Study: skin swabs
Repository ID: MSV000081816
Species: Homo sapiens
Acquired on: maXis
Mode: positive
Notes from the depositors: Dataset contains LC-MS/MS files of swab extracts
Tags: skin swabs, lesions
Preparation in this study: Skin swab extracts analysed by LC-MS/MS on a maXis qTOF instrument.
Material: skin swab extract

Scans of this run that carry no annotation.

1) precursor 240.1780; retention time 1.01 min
91.056; 57 | 129.995; 50 | 138.980; 70 | 143.959; 54 | 156.995; 37 | 177.082; 47 | 195.121; 100 | 240.179; 88

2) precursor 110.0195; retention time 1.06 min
77.999; 26 | 79.567; 7 | 87.006; 20 | 89.504; 31 | 98.514; 100

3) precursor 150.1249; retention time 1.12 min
131.936; 17 | 132.339; 4 | 150.129; 100

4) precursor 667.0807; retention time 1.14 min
157.088; 5 | 228.912; 6 | 259.048; 6 | 292.913; 5 | 308.940; 6 | 323.059; 5 | 331.924; 3 | 332.946; 5 | 352.938; 7 | 393.971; 4 | 409.195; 3 | 417.963; 4 | 465.030; 4 | 475.982; 3 | 477.988; 16 | 500.990; 3 | 533.068; 4 | 540.013; 7 | 543.205; 4 | 574.859; 4 | 622.031; 100 | 623.034; 14 | 624.027; 3 | 626.795; 2 | 644.953; 2

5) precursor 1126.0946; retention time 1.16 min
146.057; 13 | 188.071; 86 | 189.078; 10 | 205.097; 100 | 206.103; 19 | 206.130; 15 | 278.128; 7 | 299.945; 7 | 312.159; 12 | 380.044; 17 | 396.786; 8 | 400.958; 12 | 610.008; 14 | 613.343; 12 | 698.021; 14 | 734.797; 8 | 800.720; 11 | 806.020; 12 | 848.654; 12 | 854.799; 9 | 877.052; 10 | 922.018; 80 | 923.026; 9 | 923.075; 10 | 924.037; 12 | 990.142; 8 | 1046.043; 11 | 1062.037; 13

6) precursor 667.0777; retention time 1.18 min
227.087; 4 | 227.927; 7 | 250.900; 4 | 289.940; 5 | 291.052; 5 | 307.783; 5 | 339.969; 5 | 362.992; 5 | 373.956; 5 | 398.913; 4 | 453.022; 5 | 455.988; 15 | 476.997; 5 | 538.020; 3 | 539.995; 2 | 540.977; 5 | 558.097; 5 | 621.957; 4 | 622.029; 100 | 622.826; 5 | 623.039; 15

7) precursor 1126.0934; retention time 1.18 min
159.089; 14 | 188.071; 72 | 205.047; 18 | 205.096; 90 | 206.105; 46 | 206.138; 13 | 227.076; 10 | 425.087; 16 | 445.834; 9 | 458.740; 10 | 492.754; 9 | 543.964; 10 | 565.960; 6 | 566.296; 10 | 573.332; 12 | 614.392; 7 | 617.052; 8 | 680.889; 7 | 735.280; 8 | 789.988; 23 | 812.005; 8 | 833.065; 6 | 846.894; 7 | 871.880; 13 | 905.780; 9 | 922.005; 100 | 923.017; 19 | 1031.086; 4

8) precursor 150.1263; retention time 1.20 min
131.933; 24 | 150.128; 100

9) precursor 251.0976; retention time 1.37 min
154.068; 20 | 205.099; 22 | 206.139; 100 | 207.139; 19 | 228.966; 19 | 251.097; 78

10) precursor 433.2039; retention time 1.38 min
170.060; 4 | 188.071; 26 | 205.097; 100 | 205.167; 5 | 206.099; 12 | 207.104; 6 | 227.080; 8 | 228.080; 7 | 228.121; 21 | 229.126; 4 | 246.129; 4 | 251.121; 4 | 292.136; 5 | 298.982; 7 | 309.152; 5 | 329.173; 5 | 337.039; 5

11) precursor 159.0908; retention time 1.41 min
97.969; 40 | 108.951; 17 | 113.961; 26 | 115.057; 25 | 139.969; 34 | 141.956; 100 | 142.077; 31 | 159.095; 26

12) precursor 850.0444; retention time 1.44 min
173.079; 19 | 226.096; 14 | 227.080; 20 | 228.122; 10 | 229.148; 21 | 389.993; 16 | 400.228; 9 | 400.935; 15 | 431.949; 10 | 461.851; 20 | 484.052; 19 | 509.888; 15 | 550.973; 10 | 561.983; 16 | 583.992; 18 | 607.048; 11 | 617.945; 15 | 648.113; 12 | 675.990; 30 | 703.971; 13 | 718.796; 13 | 778.681; 20 | 789.007; 17 | 807.870; 22 | 807.996; 100 | 809.025; 20 | 829.935; 9 | 841.165; 21

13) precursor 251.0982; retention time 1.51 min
206.144; 100 | 207.142; 34

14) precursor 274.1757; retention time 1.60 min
133.859; 15 | 134.023; 6 | 159.079; 27 | 169.085; 100 | 183.109; 23 | 188.948; 52 | 216.973; 27 | 219.021; 31 | 236.008; 48

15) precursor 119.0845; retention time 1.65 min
91.055; 100 | 119.084; 65

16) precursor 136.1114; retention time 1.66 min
91.056; 46 | 92.061; 11 | 119.086; 100 | 136.114; 70

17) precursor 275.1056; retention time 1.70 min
84.003; 16 | 188.077; 52 | 215.092; 54 | 228.160; 57 | 231.131; 47 | 256.012; 49 | 257.219; 86 | 259.103; 35 | 259.160; 100 | 260.112; 53 | 273.176; 61

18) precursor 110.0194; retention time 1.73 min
79.018; 16 | 88.507; 15 | 89.508; 37 | 97.694; 2 | 98.511; 100 | 99.012; 23 | 99.153; 4

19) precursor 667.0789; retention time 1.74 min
213.074; 6 | 227.924; 7 | 248.910; 5 | 296.941; 4 | 305.079; 4 | 326.207; 6 | 329.045; 7 | 331.948; 11 | 332.945; 6 | 345.030; 6 | 373.976; 4 | 398.147; 5 | 420.654; 4 | 434.240; 4 | 457.983; 6 | 463.302; 7 | 476.004; 7 | 521.004; 4 | 526.356; 5 | 539.991; 8 | 558.003; 5 | 560.034; 5 | 578.006; 5 | 610.762; 4 | 622.029; 100 | 622.098; 7 | 623.032; 20 | 624.018; 4

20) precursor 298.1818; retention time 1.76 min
103.138; 4 | 116.070; 26 | 147.072; 24 | 164.091; 13 | 182.074; 36 | 207.122; 13 | 219.119; 18 | 220.862; 21 | 239.159; 15 | 239.236; 19 | 252.122; 35 | 253.130; 92 | 253.220; 21 | 255.151; 10 | 257.247; 36 | 279.147; 20 | 285.108; 12 | 296.130; 18 | 298.185; 100

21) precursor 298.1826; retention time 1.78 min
121.082; 30 | 140.107; 18 | 164.097; 24 | 175.102; 35 | 189.016; 9 | 202.165; 13 | 221.083; 21 | 224.100; 21 | 228.120; 18 | 233.289; 5 | 235.135; 21 | 239.249; 21 | 253.090; 23 | 253.128; 100 | 256.258; 14 | 257.247; 21 | 279.223; 17 | 280.151; 17 | 296.157; 29

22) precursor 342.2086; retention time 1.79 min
88.040; 46 | 137.111; 30 | 175.093; 20 | 195.122; 19 | 206.139; 100 | 226.801; 7 | 228.127; 33 | 249.172; 21 | 251.159; 22 | 278.057; 37 | 286.173; 29 | 297.147; 26 | 298.156; 28 | 321.082; 36 | 327.077; 5 | 333.662; 15 | 342.210; 63

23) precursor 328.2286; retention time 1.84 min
106.052; 16 | 156.077; 15 | 178.112; 21 | 197.089; 20 | 208.955; 18 | 211.142; 14 | 213.116; 12 | 217.082; 11 | 219.101; 14 | 226.098; 15 | 244.942; 16 | 247.121; 20 | 248.123; 17 | 268.213; 5 | 277.151; 13 | 282.187; 17 | 283.179; 93 | 284.178; 13 | 300.155; 20 | 320.138; 7 | 326.207; 6 | 326.320; 20 | 328.231; 100

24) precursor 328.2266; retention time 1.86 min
89.979; 4 | 106.051; 16 | 111.049; 16 | 116.074; 17 | 133.095; 20 | 150.077; 16 | 164.898; 16 | 183.149; 19 | 228.123; 18 | 255.106; 9 | 266.978; 17 | 281.847; 19 | 283.174; 100 | 284.099; 13 | 284.187; 23 | 285.277; 18 | 326.221; 16

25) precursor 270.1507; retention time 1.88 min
106.047; 5 | 133.088; 9 | 143.120; 8 | 207.125; 25 | 211.004; 6 | 227.178; 3 | 235.111; 6 | 253.130; 100 | 254.003; 6 | 254.131; 18

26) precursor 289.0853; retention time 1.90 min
127.073; 40 | 155.108; 33 | 182.039; 28 | 201.042; 36 | 202.144; 30 | 213.103; 25 | 228.122; 35 | 231.081; 79 | 253.111; 25 | 270.115; 21 | 289.090; 100

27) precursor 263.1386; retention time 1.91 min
104.053; 52 | 120.080; 19 | 123.830; 7 | 132.085; 34 | 133.027; 11 | 150.056; 32 | 150.127; 100 | 175.092; 36 | 188.061; 10 | 216.116; 51 | 227.040; 28 | 227.092; 18 | 239.994; 24 | 245.111; 29

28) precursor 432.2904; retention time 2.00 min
91.058; 5 | 119.088; 6 | 130.085; 8 | 150.128; 100 | 151.132; 21 | 226.181; 10 | 228.121; 20 | 235.098; 6 | 267.111; 5 | 272.135; 7 | 272.784; 3 | 282.192; 6 | 304.993; 8 | 341.214; 6 | 414.145; 8 | 414.254; 4 | 430.155; 6

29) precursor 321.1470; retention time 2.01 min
91.058; 7 | 104.053; 24 | 116.072; 9 | 143.045; 8 | 150.130; 9 | 162.098; 12 | 175.098; 7 | 188.070; 8 | 193.117; 4 | 227.030; 3 | 260.103; 6 | 262.143; 7 | 263.137; 9 | 279.026; 11 | 303.141; 100 | 304.149; 11 | 305.182; 8 | 319.139; 44

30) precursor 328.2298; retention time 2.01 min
87.044; 3 | 116.070; 3 | 119.086; 2 | 133.086; 11 | 150.130; 10 | 153.023; 2 | 177.113; 7 | 177.159; 3 | 181.097; 4 | 194.147; 2 | 195.128; 4 | 236.883; 3 | 240.145; 2 | 244.183; 2 | 244.851; 2 | 247.063; 3 | 247.119; 3 | 267.139; 4 | 268.203; 2 | 281.181; 2 | 283.133; 6 | 283.177; 100 | 284.180; 20 | 310.183; 8 | 312.177; 3 | 321.676; 2 | 326.215; 6 | 328.234; 78

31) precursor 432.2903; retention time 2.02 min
120.083; 9 | 150.128; 100 | 150.193; 2 | 151.133; 11 | 187.098; 5 | 190.105; 8 | 212.100; 7 | 228.121; 37 | 229.121; 8 | 232.190; 3 | 244.943; 5 | 303.213; 6 | 335.217; 10 | 350.207; 10 | 354.246; 8 | 357.233; 8 | 360.180; 10 | 376.143; 8 | 377.153; 6 | 393.208; 7 | 411.984; 6 | 414.905; 2

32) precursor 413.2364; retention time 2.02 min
119.083; 6 | 125.095; 8 | 132.101; 3 | 133.091; 8 | 136.066; 6 | 150.128; 100 | 151.050; 3 | 151.131; 11 | 154.092; 6 | 167.073; 6 | 169.107; 9 | 169.123; 9 | 197.131; 9 | 219.052; 8 | 221.753; 5 | 235.110; 5 | 237.119; 6 | 289.122; 10 | 302.145; 6 | 317.111; 7 | 321.189; 5 | 323.193; 12 | 327.072; 6 | 335.056; 8 | 367.259; 6 | 394.236; 5 | 395.246; 6 | 410.212; 7

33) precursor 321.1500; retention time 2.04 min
129.103; 8 | 146.062; 5 | 150.128; 4 | 158.078; 5 | 159.016; 1 | 159.079; 6 | 170.065; 1 | 205.095; 11 | 229.100; 8 | 252.142; 3 | 267.112; 4 | 268.280; 1 | 286.882; 4 | 303.096; 4 | 303.142; 22 | 304.146; 5 | 306.002; 3 | 319.131; 17 | 321.150; 100

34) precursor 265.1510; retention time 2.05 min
83.058; 24 | 105.081; 48 | 120.084; 69 | 121.083; 100 | 136.074; 12 | 149.095; 41 | 155.084; 37 | 177.050; 44 | 178.980; 63 | 187.144; 7 | 209.091; 54 | 226.944; 32 | 248.129; 53 | 253.996; 11

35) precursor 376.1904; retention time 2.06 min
149.081; 3 | 173.083; 10 | 178.059; 11 | 190.104; 12 | 199.100; 17 | 204.139; 14 | 207.135; 9 | 212.131; 11 | 225.128; 11 | 238.134; 12 | 245.077; 19 | 268.169; 10 | 295.168; 8 | 304.174; 9 | 305.158; 11 | 308.886; 19 | 319.122; 11 | 334.173; 13 | 341.125; 14 | 355.185; 8 | 373.927; 4 | 374.224; 15 | 376.187; 100

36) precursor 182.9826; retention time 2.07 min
97.968; 31 | 110.073; 13 | 124.075; 9 | 129.987; 9 | 141.959; 100 | 142.963; 15 | 143.960; 15 | 159.965; 17 | 159.988; 14 | 161.104; 13 | 165.095; 20 | 178.990; 13

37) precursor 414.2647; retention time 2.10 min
91.056; 24 | 151.126; 16 | 176.126; 100 | 209.113; 23 | 212.085; 26 | 228.118; 24 | 239.151; 15 | 266.013; 16 | 275.191; 36 | 276.117; 27 | 294.101; 32 | 308.201; 38 | 313.154; 22 | 316.172; 24 | 326.213; 19 | 327.216; 22 | 328.214; 14 | 331.101; 15 | 331.116; 21 | 344.318; 10 | 357.276; 18 | 363.171; 18 | 373.263; 24 | 379.145; 32 | 380.250; 13 | 396.463; 35 | 398.187; 16 | 412.132; 25

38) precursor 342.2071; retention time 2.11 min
103.043; 22 | 116.071; 30 | 121.080; 22 | 129.057; 17 | 133.083; 16 | 150.132; 18 | 173.092; 19 | 175.098; 28 | 177.131; 20 | 187.110; 15 | 195.123; 15 | 228.128; 13 | 230.979; 15 | 251.150; 22 | 261.987; 14 | 268.096; 12 | 272.174; 14 | 279.150; 24 | 282.193; 13 | 283.170; 21 | 297.156; 51 | 298.158; 30 | 299.161; 23 | 306.193; 23 | 307.153; 19 | 327.071; 18 | 340.197; 14 | 342.209; 100

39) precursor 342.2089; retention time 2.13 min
100.076; 10 | 104.034; 11 | 110.073; 14 | 136.073; 14 | 146.077; 11 | 147.066; 10 | 148.072; 8 | 172.049; 13 | 174.060; 20 | 175.099; 14 | 177.095; 12 | 191.092; 10 | 206.105; 11 | 235.125; 21 | 251.148; 12 | 256.108; 12 | 273.933; 15 | 289.041; 9 | 297.156; 100 | 297.190; 9 | 300.135; 16 | 303.225; 13 | 323.168; 9 | 324.189; 10 | 325.148; 16 | 325.227; 8 | 340.129; 9 | 342.211; 83

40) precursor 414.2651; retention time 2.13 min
119.085; 6 | 120.069; 11 | 132.100; 6 | 137.064; 12 | 146.090; 6 | 162.041; 42 | 176.132; 7 | 187.085; 7 | 205.127; 8 | 220.160; 13 | 221.155; 9 | 233.112; 9 | 243.143; 6 | 264.175; 6 | 269.230; 5 | 281.103; 27 | 282.072; 8 | 294.097; 8 | 333.155; 6 | 344.157; 8 | 352.239; 5 | 355.205; 6 | 368.228; 7 | 370.230; 7 | 375.076; 6 | 398.196; 7 | 412.719; 8 | 414.270; 100

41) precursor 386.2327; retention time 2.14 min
99.063; 22 | 129.106; 5 | 149.862; 5 | 156.077; 22 | 184.156; 27 | 228.138; 34 | 229.765; 6 | 234.154; 23 | 235.122; 24 | 263.172; 15 | 286.121; 18 | 296.187; 12 | 323.175; 19 | 326.166; 9 | 340.192; 20 | 340.722; 30 | 341.134; 23 | 341.179; 100 | 345.189; 25 | 349.097; 20 | 366.153; 32 | 368.179; 16 | 372.171; 19

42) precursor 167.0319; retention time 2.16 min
79.058; 14 | 105.032; 7 | 123.044; 12 | 131.105; 3 | 132.107; 9 | 138.059; 2 | 149.025; 22 | 149.074; 4 | 149.117; 11 | 150.090; 8 | 167.034; 100

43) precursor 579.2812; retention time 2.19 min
123.084; 3 | 147.079; 2 | 183.105; 2 | 211.112; 2 | 220.139; 2 | 244.098; 3 | 251.111; 3 | 258.159; 2 | 267.157; 2 | 268.137; 2 | 269.135; 4 | 276.133; 4 | 286.150; 10 | 287.168; 2 | 314.126; 2 | 316.209; 2 | 334.158; 3 | 352.217; 2 | 385.729; 3 | 388.222; 2 | 398.152; 2 | 416.206; 2 | 417.217; 2 | 432.214; 10 | 433.222; 2 | 496.199; 2 | 566.803; 2 | 579.289; 100

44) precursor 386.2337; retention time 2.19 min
103.045; 10 | 119.094; 7 | 136.933; 8 | 157.089; 10 | 173.094; 9 | 175.113; 9 | 185.097; 10 | 191.087; 9 | 209.141; 10 | 215.113; 9 | 219.055; 7 | 221.137; 11 | 222.105; 13 | 223.060; 8 | 228.098; 8 | 229.166; 7 | 237.132; 8 | 273.157; 8 | 295.196; 13 | 307.178; 10 | 340.207; 7 | 341.188; 35 | 342.181; 21 | 350.223; 10 | 368.191; 13 | 384.032; 9 | 384.216; 9 | 386.235; 100

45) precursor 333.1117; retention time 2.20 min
129.073; 1 | 152.072; 1 | 173.126; 1 | 175.118; 1 | 184.095; 1 | 185.129; 1 | 187.105; 1 | 201.138; 1 | 204.977; 1 | 205.088; 1 | 217.109; 1 | 221.106; 1 | 223.136; 1 | 253.046; 1 | 253.153; 1 | 254.865; 1 | 269.196; 1 | 275.110; 4 | 282.030; 1 | 331.129; 1 | 331.221; 1 | 331.249; 1 | 333.116; 100

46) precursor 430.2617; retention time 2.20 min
87.058; 14 | 133.058; 40 | 157.134; 74 | 158.151; 10 | 173.128; 11 | 181.047; 12 | 181.090; 10 | 185.130; 81 | 186.140; 12 | 190.112; 10 | 197.129; 11 | 210.938; 11 | 214.090; 10 | 234.130; 13 | 246.147; 100 | 247.148; 12 | 284.137; 11 | 285.215; 14 | 298.210; 38 | 299.218; 18 | 302.110; 13 | 359.238; 13 | 368.221; 12 | 383.238; 13 | 384.212; 11 | 413.232; 11 | 421.222; 12 | 430.264; 52

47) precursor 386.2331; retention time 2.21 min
103.040; 10 | 117.071; 3 | 127.038; 7 | 169.112; 3 | 174.109; 8 | 177.117; 9 | 183.109; 10 | 189.130; 9 | 216.132; 7 | 221.141; 10 | 223.074; 5 | 247.107; 8 | 259.147; 9 | 307.167; 13 | 323.161; 6 | 334.056; 7 | 341.196; 23 | 342.120; 9 | 342.183; 8 | 350.193; 8 | 352.236; 7 | 355.112; 1 | 366.875; 14 | 370.194; 3 | 371.204; 6 | 384.215; 24 | 386.238; 100

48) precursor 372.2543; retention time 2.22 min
88.039; 2 | 89.060; 2 | 89.075; 2 | 103.038; 2 | 116.071; 4 | 118.088; 2 | 121.102; 2 | 133.087; 5 | 147.071; 2 | 160.098; 10 | 195.132; 3 | 239.152; 3 | 306.142; 2 | 327.202; 48 | 328.206; 7 | 328.250; 2 | 336.190; 3 | 337.209; 2 | 339.165; 2 | 354.209; 16 | 355.154; 5 | 355.229; 2 | 356.173; 2 | 357.220; 2 | 370.123; 2 | 370.161; 3 | 370.229; 2 | 372.259; 100

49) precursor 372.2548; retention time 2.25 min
87.046; 2 | 89.061; 5 | 103.046; 3 | 129.107; 2 | 133.087; 8 | 160.102; 5 | 177.111; 7 | 204.127; 4 | 327.202; 96 | 328.204; 9 | 329.209; 2 | 336.200; 3 | 354.213; 17 | 355.210; 3 | 372.260; 100

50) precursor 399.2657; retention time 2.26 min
103.035; 13 | 104.058; 10 | 116.069; 10 | 126.058; 10 | 160.096; 13 | 160.118; 11 | 176.137; 8 | 204.123; 33 | 216.139; 8 | 225.105; 7 | 231.170; 9 | 236.139; 9 | 248.150; 9 | 295.027; 8 | 309.177; 8 | 322.179; 8 | 326.215; 9 | 336.198; 33 | 344.193; 12 | 353.204; 9 | 354.212; 100 | 355.211; 19 | 356.219; 7 | 366.214; 8 | 380.219; 9 | 381.160; 9 | 384.247; 7 | 396.922; 8

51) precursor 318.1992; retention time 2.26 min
86.093; 7 | 95.051; 8 | 104.054; 7 | 123.116; 5 | 132.105; 7 | 151.078; 5 | 155.087; 6 | 159.115; 73 | 160.118; 5 | 175.145; 4 | 187.108; 100 | 188.107; 11 | 189.122; 5 | 198.093; 5 | 201.116; 22 | 202.113; 4 | 206.138; 6 | 232.190; 5 | 259.114; 7 | 263.152; 6 | 263.171; 7 | 264.168; 7 | 300.184; 5 | 301.030; 6 | 301.158; 5 | 308.179; 7 | 316.212; 9 | 318.202; 28
